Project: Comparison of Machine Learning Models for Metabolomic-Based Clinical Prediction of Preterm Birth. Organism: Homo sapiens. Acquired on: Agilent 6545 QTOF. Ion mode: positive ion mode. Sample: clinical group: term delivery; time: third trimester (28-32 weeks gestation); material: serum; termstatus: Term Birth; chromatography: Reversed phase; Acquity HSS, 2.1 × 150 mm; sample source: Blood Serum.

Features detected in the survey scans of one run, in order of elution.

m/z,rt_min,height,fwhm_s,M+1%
98.984,1.13,1.1e3,9,-
224.936,1.13,5.8e2,8,-
154.047,1.14,2.3e3,8,-
261.022,1.15,1.8e3,8,-
202.060,1.15,6.2e2,8,-
131.929,1.17,1.3e3,9,-
172.956,1.17,6.4e2,8,-
142.938,1.17,5.6e2,8,-
209.059,1.18,1.7e3,8,-
114.024,1.18,1.2e3,7,-
223.048,1.18,1.1e3,9,-
158.048,1.18,1.0e3,4,-
182.950,1.18,8.5e2,8,-
164.920,1.18,7.5e2,9,-
238.013,1.19,1.8e3,7,-
321.016,1.19,7.3e2,7,-
147.030,1.19,6.4e2,2,-
112.530,1.19,3.1e3,7,-
156.036,1.19,1.4e3,8,-
85.498,1.20,5.5e2,7,-
94.017,1.20,6.9e2,6,-
104.039,1.22,1.3e3,8,-
81.009,1.22,8.2e2,7,-
137.019,1.22,6.2e2,6,-
103.022,1.22,2.4e3,7,-
94.504,1.22,1.4e3,6,-
286.044,1.22,8.9e2,6,-
158.962,1.22,7.1e2,4,-
132.003,1.22,6.8e2,3,-
194.556,1.22,6.5e2,8,-
191.971,1.22,6.0e2,5,-
145.047,1.22,5.9e2,6,-
269.053,1.23,3.7e3,4,-
158.045,1.23,1.4e3,3,-
188.000,1.23,1.1e3,7,-
140.068,1.23,3.6e3,3,-
192.979,1.23,2.6e3,4,-
113.963,1.23,2.4e3,6,-
66.004,1.23,1.3e3,6,-
86.517,1.23,1.3e3,5,-
193.997,1.23,1.1e3,6,-
136.048,1.23,9.9e2,2,-
120.014,1.23,7.9e2,7,-
88.932,1.23,5.3e2,5,-
324.127,1.24,1.5e3,4,-
156.063,1.25,1.7e3,7,-
313.079,1.25,1.3e3,2,-
196.042,1.25,1.1e3,1,-
219.083,1.25,2.4e3,7,16
230.063,1.25,1.8e3,4,-
391.075,1.25,8.0e2,6,-
249.094,1.25,7.5e2,4,-
315.001,1.25,7.3e2,5,-
248.079,1.25,5.7e2,5,-
205.067,1.26,3.4e3,5,11
302.120,1.26,2.8e3,4,16
152.069,1.26,1.6e3,6,-
287.650,1.26,1.2e3,4,-
132.065,1.26,8.6e2,4,-
244.042,1.26,5.5e2,4,-
144.101,1.26,3.5e3,4,-
176.091,1.26,3.3e3,3,-
293.169,1.26,2.7e3,3,-
284.169,1.26,2.7e3,3,-
216.097,1.26,2.6e3,3,-
236.998,1.26,2.5e3,5,-
204.063,1.26,2.1e3,4,-
158.117,1.26,1.9e3,3,-
292.107,1.26,1.8e3,5,21
187.108,1.26,1.8e3,4,-
386.199,1.26,1.7e3,2,-
318.078,1.26,1.6e3,4,-
216.122,1.26,1.5e3,3,-
234.097,1.26,1.5e3,3,-
231.046,1.26,1.5e3,3,-
247.078,1.26,1.4e3,6,-
203.138,1.26,1.3e3,4,-
201.122,1.26,1.2e3,3,-
84.044,1.26,1.2e3,3,-
191.018,1.26,1.2e3,3,-
381.135,1.26,1.2e3,3,-
299.195,1.26,1.2e3,4,-
308.132,1.26,1.1e3,4,-
146.091,1.26,1.1e3,3,-
259.127,1.26,1.1e3,3,-
254.123,1.26,1.1e3,3,-
146.081,1.26,1.1e3,3,-
174.076,1.26,9.9e2,4,-
172.133,1.26,9.8e2,4,-
184.106,1.26,9.5e2,4,-
248.112,1.26,9.0e2,3,-
246.097,1.26,8.6e2,3,-
309.165,1.26,8.5e2,3,-
263.109,1.26,8.1e2,6,-
176.127,1.26,8.1e2,4,-
206.102,1.26,7.7e2,3,-
325.159,1.26,7.4e2,2,-
242.111,1.26,7.4e2,3,-
217.154,1.26,7.4e2,4,-
310.146,1.26,7.2e2,3,-
230.111,1.26,6.8e2,2,-
98.096,1.26,6.5e2,4,-
157.097,1.26,6.1e2,4,-
325.140,1.26,6.0e2,2,-
178.086,1.26,5.9e2,3,-
315.190,1.26,5.8e2,3,-
175.148,1.26,5.8e2,4,-
348.163,1.26,5.7e2,2,-
155.081,1.26,5.4e2,3,-
311.195,1.27,4.1e3,4,15
95.049,1.27,4.1e3,3,-
166.085,1.27,3.7e3,4,20
159.027,1.27,3.7e3,8,-
104.052,1.27,3.6e3,3,-
344.132,1.27,3.3e3,3,18
148.096,1.27,2.8e3,4,-
260.112,1.27,2.6e3,3,-
204.123,1.27,2.4e3,5,-
227.138,1.27,2.3e3,3,14
172.096,1.27,2.2e3,3,-
318.118,1.27,2.2e3,2,-
102.127,1.27,2.2e3,3,-
153.040,1.27,2.1e3,3,-
128.070,1.27,2.1e3,3,-
312.110,1.27,2.0e3,3,-
198.112,1.27,2.0e3,3,-
152.031,1.27,1.9e3,4,-
232.117,1.27,1.8e3,3,-
244.124,1.27,1.7e3,3,-
200.126,1.27,1.7e3,4,-
110.059,1.27,1.7e3,4,-
102.055,1.27,1.5e3,4,-
299.028,1.27,1.5e3,6,-
206.138,1.27,1.5e3,4,-
154.084,1.27,1.5e3,13,-
126.065,1.27,1.5e3,3,-
138.090,1.27,1.5e3,5,-
170.117,1.27,1.2e3,4,-
156.101,1.27,1.1e3,4,-
222.132,1.27,1.1e3,4,-
194.618,1.27,1.1e3,4,-
170.080,1.27,1.1e3,5,-
267.057,1.27,1.0e3,3,-
357.164,1.27,1.0e3,2,-
172.040,1.27,9.7e2,6,-
305.083,1.27,9.2e2,3,-
228.122,1.27,9.1e2,3,-
250.127,1.27,9.0e2,3,-
227.102,1.27,8.7e2,3,-
328.221,1.27,8.3e2,3,-
204.086,1.27,8.3e2,3,-
450.194,1.27,8.1e2,2,-
247.129,1.27,7.8e2,3,-
245.151,1.27,7.7e2,3,-
171.112,1.27,7.3e2,4,-
267.169,1.27,7.1e2,3,-
217.125,1.27,7.1e2,2,-
275.072,1.27,7.0e2,5,-
297.179,1.27,6.8e2,4,-
339.138,1.27,6.8e2,3,-
236.112,1.27,6.5e2,3,-
231.136,1.27,6.4e2,3,-
269.159,1.27,6.3e2,3,-
102.091,1.27,5.9e2,4,-
326.178,1.27,5.8e2,3,-
324.163,1.27,5.7e2,4,-
222.096,1.27,5.7e2,2,-
180.101,1.28,3.1e3,4,-
241.154,1.28,2.3e3,6,24
186.148,1.28,2.1e3,4,-
124.076,1.28,2.1e3,5,-
153.064,1.28,1.4e3,7,-
171.148,1.28,1.3e3,4,-
160.097,1.28,1.3e3,5,-
146.117,1.28,1.3e3,4,-
388.228,1.28,1.2e3,3,-
100.075,1.28,1.2e3,4,-
114.054,1.28,1.2e3,4,-
214.107,1.28,1.2e3,3,-
116.106,1.28,1.1e3,4,-
190.053,1.28,1.1e3,3,-
200.103,1.28,1.1e3,2,-
210.111,1.28,1.0e3,5,-
242.100,1.28,1.0e3,5,-
230.137,1.28,9.9e2,4,-
405.025,1.28,9.5e2,4,-
234.132,1.28,9.3e2,4,-
288.145,1.28,9.2e2,3,-
326.122,1.28,8.9e2,3,-
56.049,1.28,7.0e2,4,-
292.137,1.28,6.9e2,3,-
273.093,1.28,6.8e2,36,-
196.096,1.28,6.7e2,5,-
281.184,1.28,6.5e2,4,-
103.054,1.28,6.1e2,3,-
211.068,1.28,5.9e2,5,-
286.094,1.28,5.9e2,2,-
326.242,1.28,5.8e2,5,-
337.063,1.28,5.8e2,3,-
246.135,1.28,5.6e2,4,-
